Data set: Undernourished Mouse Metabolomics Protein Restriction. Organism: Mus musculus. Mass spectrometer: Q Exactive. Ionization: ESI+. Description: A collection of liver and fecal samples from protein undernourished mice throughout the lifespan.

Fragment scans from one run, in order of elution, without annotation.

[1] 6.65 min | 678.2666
[53.040,48]
[81.035,60]
[97.030,136]
[105.035,999]
[107.051,406]
[109.030,120]
[123.046,92]
[127.041,50]
[131.051,116]
[215.074,212]
[231.069,209]
[249.080,223]
[297.265,47]
[337.111,64]
[371.119,117]
[502.568,51]
[591.358,47]
[678.264,60]

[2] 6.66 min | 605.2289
[65.040,168]
[93.035,120]
[107.051,389]
[123.046,179]
[179.037,973]
[191.037,999]
[197.048,188]
[209.048,308]
[213.094,312]
[267.069,288]
[285.080,185]
[287.095,173]
[299.096,519]
[311.060,159]
[311.096,261]
[393.140,260]
[405.141,379]
[511.187,246]

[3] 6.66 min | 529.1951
[69.035,45]
[79.055,30]
[81.035,37]
[95.051,38]
[105.035,150]
[107.051,327]
[108.054,30]
[121.067,30]
[123.046,103]
[149.026,26]
[179.037,245]
[191.037,999]
[209.048,331]
[267.069,35]
[285.081,141]
[299.096,87]
[311.097,238]
[405.140,550]

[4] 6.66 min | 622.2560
[65.040,180]
[107.051,335]
[119.051,93]
[123.046,118]
[167.037,100]
[179.037,999]
[191.037,542]
[197.048,200]
[213.095,388]
[225.097,101]
[267.070,297]
[285.081,232]
[287.096,162]
[299.096,639]
[319.139,128]
[393.141,312]
[405.139,504]
[499.183,349]

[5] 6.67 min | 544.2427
[65.040,47]
[93.035,51]
[107.051,119]
[123.047,54]
[147.047,90]
[149.026,102]
[167.037,118]
[179.037,999]
[191.037,151]
[197.048,249]
[213.095,138]
[267.070,95]
[285.080,50]
[287.096,269]
[299.096,777]
[393.139,231]
[405.140,125]
[499.181,79]

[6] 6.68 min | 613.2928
[107.087,89]
[126.024,625]
[145.104,108]
[157.104,133]
[159.120,112]
[185.136,86]
[199.151,125]
[208.067,150]
[209.136,192]
[213.167,103]
[227.147,183]
[227.184,97]
[319.248,209]
[337.258,349]
[462.275,999]
[480.286,509]
[498.296,424]
[516.308,182]

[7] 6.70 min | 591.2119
[107.051,513]
[109.030,203]
[119.051,110]
[121.067,139]
[153.021,83]
[165.021,836]
[177.021,660]
[183.032,163]
[195.032,652]
[213.095,185]
[253.053,82]
[271.064,161]
[273.080,115]
[285.080,303]
[297.081,314]
[379.124,376]
[391.124,999]
[485.168,271]

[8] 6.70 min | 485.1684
[81.035,118]
[95.051,73]
[107.051,615]
[109.030,359]
[121.067,167]
[147.047,59]
[153.021,63]
[165.021,698]
[177.021,999]
[183.032,112]
[195.032,642]
[253.054,135]
[271.064,208]
[273.080,129]
[285.080,252]
[297.081,369]
[379.124,524]
[391.124,950]

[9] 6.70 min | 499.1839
[65.040,95]
[95.051,67]
[107.051,352]
[121.067,69]
[123.046,135]
[149.026,71]
[167.037,103]
[179.037,999]
[191.037,980]
[197.048,116]
[209.048,270]
[267.070,133]
[285.081,89]
[287.096,148]
[299.096,430]
[311.096,404]
[393.140,382]
[405.140,492]

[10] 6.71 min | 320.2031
[97.066,25]
[109.103,31]
[119.088,33]
[121.067,85]
[136.091,105]
[137.099,141]
[164.086,253]
[165.094,999]
[166.097,34]
[176.086,96]
[203.109,30]
[205.125,34]
[226.062,26]
[302.192,63]
[320.203,657]

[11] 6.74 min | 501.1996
[91.056,38]
[107.051,999]
[119.051,32]
[147.046,47]
[149.062,49]
[153.057,290]
[177.058,261]
[179.038,32]
[180.040,37]
[183.068,57]
[191.037,42]
[192.042,33]
[195.069,555]
[207.069,63]
[213.095,280]
[283.100,43]
[289.113,129]
[301.112,832]

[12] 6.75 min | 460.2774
[69.035,53]
[85.030,22]
[91.056,38]
[107.087,153]
[119.088,999]
[129.057,22]
[135.083,204]
[281.143,39]
[415.218,77]

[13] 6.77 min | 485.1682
[81.035,107]
[95.051,70]
[107.051,568]
[109.030,342]
[121.067,151]
[153.021,69]
[165.021,760]
[177.021,999]
[183.032,147]
[195.032,630]
[253.054,128]
[271.065,173]
[273.081,120]
[285.081,271]
[297.081,273]
[379.124,467]
[391.124,886]
[485.167,73]

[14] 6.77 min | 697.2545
[81.035,92]
[107.051,549]
[109.030,353]
[121.067,234]
[165.021,671]
[177.021,919]
[183.032,197]
[195.032,999]
[213.095,211]
[253.053,128]
[271.065,272]
[273.080,93]
[285.080,360]
[297.081,431]
[379.124,275]
[391.124,928]
[485.168,212]
[497.168,139]

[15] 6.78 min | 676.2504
[53.040,26]
[81.035,24]
[95.051,21]
[103.056,186]
[105.035,718]
[131.051,999]
[379.124,171]
[397.134,213]

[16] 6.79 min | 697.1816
[81.035,99]
[107.051,597]
[109.030,331]
[121.067,280]
[165.021,766]
[177.021,817]
[183.032,224]
[195.032,999]
[213.095,288]
[271.064,233]
[273.080,111]
[285.080,445]
[297.081,519]
[379.124,230]
[391.124,733]
[485.167,312]
[497.167,340]
[697.177,137]

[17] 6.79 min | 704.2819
[64.019,50]
[103.056,227]
[105.035,467]
[107.051,67]
[131.051,999]
[134.018,70]
[178.119,71]
[224.201,58]
[379.124,200]
[397.134,396]
[510.607,79]
[699.805,61]

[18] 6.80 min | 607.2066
[91.056,319]
[107.051,542]
[109.030,79]
[119.051,999]
[137.063,84]
[151.041,47]
[165.021,149]
[177.021,157]
[191.037,37]
[195.032,221]
[213.095,656]
[259.064,34]
[271.064,51]
[301.076,46]
[313.077,78]
[395.118,115]
[407.119,282]
[513.162,36]

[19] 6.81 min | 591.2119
[107.051,595]
[109.030,237]
[121.067,231]
[147.047,82]
[153.021,76]
[165.021,999]
[177.021,721]
[183.032,234]
[195.032,637]
[213.095,172]
[271.065,155]
[273.081,118]
[285.081,540]
[297.081,452]
[379.123,261]
[391.124,305]
[485.167,444]
[497.167,368]

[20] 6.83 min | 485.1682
[91.056,191]
[107.051,444]
[109.030,239]
[119.051,636]
[121.067,119]
[153.021,68]
[165.021,999]
[177.021,490]
[183.032,274]
[195.032,540]
[213.095,501]
[253.053,75]
[271.065,167]
[273.081,134]
[285.080,546]
[297.081,240]
[379.124,300]
[391.124,602]

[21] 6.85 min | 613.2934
[81.071,108]
[126.024,638]
[145.104,121]
[157.104,93]
[159.120,153]
[171.119,90]
[185.135,91]
[199.152,123]
[208.068,118]
[209.136,188]
[213.167,124]
[227.147,128]
[319.247,162]
[337.258,337]
[462.275,999]
[480.286,532]
[498.297,441]
[516.307,174]

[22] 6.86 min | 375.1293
[91.056,71]
[107.051,44]
[119.051,178]
[123.046,22]
[147.047,496]
[184.055,71]
[212.050,27]
[239.038,33]
[255.069,999]
[375.129,860]

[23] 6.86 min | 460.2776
[69.035,70]
[83.050,21]
[85.030,22]
[91.056,34]
[107.087,153]
[119.088,999]
[135.083,240]
[165.094,25]
[281.144,30]
[415.218,63]

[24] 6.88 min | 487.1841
[79.056,32]
[107.051,999]
[139.042,68]
[151.042,34]
[163.042,45]
[175.042,47]
[179.037,20]
[181.052,124]
[193.053,106]
[205.053,33]
[245.085,29]
[269.086,32]
[275.096,38]
[287.096,194]
[299.097,37]
[375.130,32]
[381.139,92]
[393.139,279]

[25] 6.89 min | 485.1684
[81.035,138]
[95.051,126]
[107.051,613]
[109.030,201]
[121.067,177]
[147.046,80]
[165.021,629]
[177.021,725]
[183.032,187]
[195.032,803]
[253.054,123]
[271.064,248]
[273.079,132]
[285.080,345]
[297.081,358]
[379.123,545]
[391.124,999]
[485.167,110]

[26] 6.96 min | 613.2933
[105.072,102]
[107.087,85]
[119.088,120]
[126.024,637]
[145.104,96]
[157.104,93]
[159.119,109]
[199.151,145]
[208.068,106]
[209.136,214]
[213.167,86]
[227.148,129]
[319.247,178]
[337.258,374]
[462.275,999]
[480.286,566]
[498.297,496]
[516.308,173]

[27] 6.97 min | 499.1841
[91.056,78]
[107.051,246]
[119.051,205]
[121.031,77]
[147.047,52]
[149.026,182]
[159.047,40]
[167.037,473]
[179.037,999]
[185.048,65]
[197.048,241]
[205.053,49]
[213.094,145]
[273.080,104]
[287.096,120]
[299.097,105]
[393.139,420]
[405.140,428]

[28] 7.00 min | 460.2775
[69.035,52]
[83.050,26]
[85.030,22]
[91.056,37]
[107.087,152]
[111.046,23]
[119.088,999]
[129.057,21]
[135.083,233]
[165.094,28]
[281.142,39]
[415.218,83]

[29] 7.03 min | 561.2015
[107.051,147]
[129.072,171]
[131.051,113]
[157.068,60]
[183.084,428]
[185.063,111]
[193.017,67]
[241.054,314]
[251.038,163]
[253.054,999]
[271.065,165]
[329.086,115]
[347.099,108]
[361.114,75]
[373.113,276]
[449.145,58]
[455.158,182]
[467.157,664]

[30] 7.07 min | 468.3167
[57.071,40]
[60.082,185]
[71.074,36]
[71.087,25]
[86.098,501]
[104.109,999]
[125.002,271]
[177.021,28]
[184.077,903]
[253.053,38]
[254.057,20]
[255.069,24]
[285.247,23]
[450.305,87]
[468.316,415]

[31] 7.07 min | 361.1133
[68.998,39]
[92.999,51]
[95.014,29]
[103.056,27]
[107.051,29]
[131.051,212]
[139.057,28]
[163.006,21]
[175.042,33]
[181.016,43]
[199.041,30]
[241.054,999]
[259.065,104]
[267.069,23]
[297.193,23]
[361.113,359]

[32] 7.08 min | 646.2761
[105.035,999]
[107.051,52]
[213.094,21]
[231.069,28]
[353.108,216]
[371.119,338]
[371.163,37]
[505.994,25]
[560.100,21]

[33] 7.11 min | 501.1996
[79.055,57]
[91.056,338]
[107.051,732]
[119.051,999]
[126.024,75]
[137.063,79]
[151.078,214]
[153.057,203]
[177.058,210]
[183.068,85]
[195.069,354]
[209.805,65]
[213.095,790]
[227.990,63]
[284.266,62]
[289.111,105]
[301.113,528]
[329.094,74]

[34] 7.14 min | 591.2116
[91.056,238]
[107.051,860]
[109.031,267]
[119.051,733]
[121.067,246]
[165.021,999]
[177.021,782]
[183.032,264]
[195.032,997]
[213.095,639]
[271.065,231]
[273.080,215]
[285.081,630]
[297.081,411]
[379.124,545]
[391.124,740]
[485.169,205]
[497.168,176]

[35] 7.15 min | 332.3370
[58.066,348]
[91.056,998]
[121.103,23]
[203.132,40]
[228.882,22]
[240.273,276]
[259.194,21]
[286.890,31]
[332.337,999]

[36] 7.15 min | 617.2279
[81.035,107]
[95.051,68]
[102.938,33]
[107.051,253]
[109.030,271]
[121.067,136]
[165.021,58]
[177.021,619]
[195.032,792]
[253.053,132]
[271.065,192]
[289.076,60]
[297.080,332]
[391.124,999]

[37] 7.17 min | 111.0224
[70.066,124]
[79.000,42]
[83.062,44]
[87.005,44]
[88.006,999]
[89.003,33]
[93.036,22]
[93.046,43]
[97.011,528]
[98.009,50]
[106.016,50]

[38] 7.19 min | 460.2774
[57.035,22]
[69.035,64]
[83.050,24]
[85.030,22]
[91.056,43]
[107.087,191]
[111.046,21]
[119.088,999]
[133.068,28]
[135.083,254]
[151.077,27]
[165.095,23]
[281.143,36]
[415.219,69]

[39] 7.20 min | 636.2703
[91.056,367]
[107.051,302]
[109.030,98]
[119.051,999]
[121.066,85]
[165.021,529]
[177.021,438]
[183.032,179]
[195.032,625]
[213.094,688]
[271.064,168]
[285.081,335]
[297.082,260]
[379.123,454]
[391.124,927]
[485.170,97]
[497.170,84]
[591.213,99]

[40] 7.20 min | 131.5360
[69.071,34]
[79.000,54]
[86.098,846]
[87.006,21]
[88.006,999]
[97.011,620]
[106.017,25]
[115.966,212]
[116.974,53]

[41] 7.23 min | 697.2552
[91.056,305]
[107.051,572]
[109.031,233]
[119.051,999]
[121.067,216]
[165.021,778]
[177.021,664]
[183.032,244]
[195.032,862]
[213.095,553]
[225.095,352]
[271.065,204]
[285.081,396]
[297.080,348]
[379.123,187]
[391.124,484]
[485.170,249]
[497.168,286]

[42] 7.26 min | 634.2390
[69.035,26]
[79.056,43]
[105.035,361]
[107.051,999]
[127.041,23]
[213.094,129]
[257.086,24]
[267.091,106]

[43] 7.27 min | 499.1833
[79.056,37]
[107.051,370]
[119.051,33]
[147.046,70]
[171.047,71]
[179.037,97]
[213.058,47]
[223.044,69]
[227.074,49]
[239.038,95]
[241.053,660]
[255.069,999]
[259.064,130]
[273.079,50]
[354.178,32]
[361.113,663]
[379.123,284]
[481.172,121]

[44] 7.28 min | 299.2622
[57.035,71]
[57.071,235]
[69.071,91]
[71.087,180]
[81.071,101]
[83.087,107]
[85.103,74]
[95.087,140]
[179.037,117]
[299.264,999]

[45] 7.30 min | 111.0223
[55.055,22]
[69.046,33]
[70.066,88]
[79.000,38]
[83.061,29]
[87.005,92]
[88.006,999]
[89.004,27]
[93.047,25]
[97.011,568]
[106.016,29]

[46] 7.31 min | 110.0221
[72.938,24]
[78.000,160]
[87.006,999]
[90.949,37]
[96.011,74]

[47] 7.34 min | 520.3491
[60.082,60]
[86.098,289]
[98.986,21]
[104.109,32]
[125.002,202]
[184.077,999]
[520.347,49]

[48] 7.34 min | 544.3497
[60.082,55]
[71.074,24]
[86.098,300]
[98.986,24]
[104.108,49]
[125.002,210]
[184.077,999]
[544.352,57]

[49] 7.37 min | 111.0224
[69.046,25]
[70.066,89]
[79.000,28]
[83.062,22]
[87.006,77]
[88.006,999]
[89.003,51]
[97.011,539]

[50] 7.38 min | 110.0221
[78.000,215]
[87.006,999]
[90.949,24]
[96.011,78]

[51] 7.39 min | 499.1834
[79.056,25]
[107.051,190]
[121.030,68]
[121.840,25]
[147.046,133]
[149.026,139]
[167.037,332]
[179.037,999]
[192.063,26]
[193.054,25]
[197.048,269]
[205.053,34]
[273.080,31]
[287.096,420]
[299.063,39]
[299.096,458]
[393.140,258]
[405.140,224]

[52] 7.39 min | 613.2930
[81.071,90]
[107.088,103]
[126.024,579]
[145.104,89]
[157.104,85]
[159.119,75]
[185.136,75]
[199.151,120]
[208.067,105]
[209.135,175]
[225.168,75]
[227.147,120]
[319.247,175]
[337.259,300]
[462.275,999]
[480.286,512]
[498.297,477]
[516.305,204]

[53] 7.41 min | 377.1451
[105.974,37]
[107.051,210]
[118.097,43]
[121.031,40]
[123.046,40]
[131.052,128]
[149.026,204]
[167.037,182]
[179.037,999]
[197.049,221]
[201.972,40]
[207.218,42]
[271.101,441]
[283.101,825]
[302.694,38]

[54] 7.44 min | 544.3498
[60.082,128]
[67.055,24]
[71.074,60]
[86.098,528]
[91.056,21]
[104.109,999]
[125.002,277]
[184.077,882]
[526.338,61]
[544.349,366]

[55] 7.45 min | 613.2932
[81.071,102]
[107.088,90]
[126.024,628]
[133.103,105]
[145.104,89]
[157.104,125]
[185.136,105]
[199.152,95]
[208.067,139]
[209.136,127]
[213.167,101]
[227.147,147]
[319.248,183]
[337.258,317]
[462.275,999]
[480.285,519]
[498.297,401]
[516.307,174]

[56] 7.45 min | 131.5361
[69.071,33]
[79.000,62]
[86.098,838]
[87.005,21]
[88.006,999]
[97.011,528]
[111.022,21]
[115.966,187]
[116.974,58]

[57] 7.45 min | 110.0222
[72.938,34]
[78.000,179]
[87.006,999]
[96.011,90]

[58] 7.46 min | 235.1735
[57.071,132]
[58.066,35]
[86.098,999]
[179.110,68]
[235.174,260]

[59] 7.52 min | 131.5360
[79.000,63]
[86.098,644]
[87.006,29]
[88.006,999]
[89.117,21]
[97.011,478]
[106.017,34]
[111.022,25]
[115.966,135]
[116.974,68]

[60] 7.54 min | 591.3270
[120.083,29]
[124.078,104]
[138.094,26]
[165.021,22]
[177.022,25]
[180.105,490]
[214.150,44]
[227.122,31]
[241.138,22]
[242.145,38]
[259.149,37]
[273.164,130]
[299.144,226]
[300.147,89]
[301.160,999]
[303.176,265]
[466.242,246]
[467.245,178]

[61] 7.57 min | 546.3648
[60.082,54]
[86.098,250]
[98.986,20]
[104.109,32]
[125.002,166]
[151.078,48]
[184.077,999]
[546.364,40]

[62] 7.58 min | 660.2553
[56.989,48]
[71.933,57]
[105.035,999]
[170.850,55]
[349.806,62]
[353.108,257]
[371.120,307]

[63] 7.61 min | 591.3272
[71.979,29]
[92.890,28]
[99.007,32]
[120.083,61]
[124.078,145]
[146.963,29]
[180.105,475]
[195.032,35]
[213.142,31]
[242.145,53]
[259.148,47]
[273.164,123]
[299.144,216]
[300.147,63]
[301.160,999]
[303.175,226]
[466.241,277]
[467.244,224]

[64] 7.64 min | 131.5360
[69.071,31]
[79.000,57]
[86.098,729]
[87.006,43]
[88.006,999]
[89.117,29]
[97.011,393]
[106.017,26]
[115.966,161]
[116.974,49]

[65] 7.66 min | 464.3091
[50.024,38]
[93.072,83]
[95.087,157]
[107.087,137]
[130.052,51]
[133.103,56]
[151.078,73]
[151.113,52]
[181.089,71]
[182.059,54]
[197.084,999]
[251.132,91]
[275.133,70]
[401.238,132]
[419.251,73]

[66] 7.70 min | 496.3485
[57.071,41]
[60.082,161]
[71.074,47]
[71.087,23]
[86.098,510]
[98.986,30]
[104.109,999]
[125.002,269]
[184.077,886]
[478.337,84]
[496.348,418]

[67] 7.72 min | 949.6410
[60.082,141]
[68.009,25]
[71.074,41]
[86.098,356]
[95.893,27]
[98.986,46]
[104.109,911]
[125.002,201]
[184.077,894]
[283.303,38]
[307.753,36]
[325.973,33]
[366.840,31]
[435.741,36]
[478.337,95]
[496.348,999]

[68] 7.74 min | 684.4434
[67.056,24]
[81.071,21]
[85.030,72]
[95.087,47]
[113.025,47]
[123.082,67]
[141.021,43]
[151.078,999]
[159.032,28]
[191.111,20]
[216.082,28]
[217.089,225]
[219.053,36]
[247.101,117]
[291.092,158]
[413.349,48]
[431.360,138]
[496.363,23]

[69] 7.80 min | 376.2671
[81.071,26]
[95.087,60]
[107.051,31]
[122.075,78]
[123.083,72]
[135.083,43]
[150.070,186]
[151.078,999]
[152.086,73]
[164.086,29]
[173.099,50]
[177.094,39]
[187.115,72]
[189.094,55]
[191.110,164]
[330.261,67]
[358.256,127]
[376.267,738]

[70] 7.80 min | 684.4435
[69.071,53]
[123.083,82]
[151.078,999]
[162.003,54]
[217.090,167]
[242.729,63]
[247.100,102]
[266.335,55]
[291.091,127]
[431.359,173]

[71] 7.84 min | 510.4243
[69.071,24]
[81.071,47]
[95.087,35]
[109.103,21]
[121.103,25]
[149.099,999]
[151.078,109]
[177.094,35]
[189.130,22]
[191.110,90]
[205.126,35]
[411.370,213]
[429.337,68]

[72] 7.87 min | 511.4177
[69.070,32]
[81.070,42]
[95.085,36]
[149.096,999]
[150.099,192]
[151.075,60]
[189.128,27]
[191.106,48]
[411.362,165]
[412.366,159]
[430.338,36]

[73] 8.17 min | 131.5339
[69.070,48]
[72.081,24]
[78.999,38]
[86.097,999]
[87.004,32]
[88.004,743]
[89.116,41]
[97.010,402]
[100.014,20]
[111.021,22]
[115.964,119]
[116.972,38]

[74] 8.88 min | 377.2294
[57.070,999]
[100.076,114]
[156.138,821]

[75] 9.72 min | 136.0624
[91.055,449]
[136.062,999]
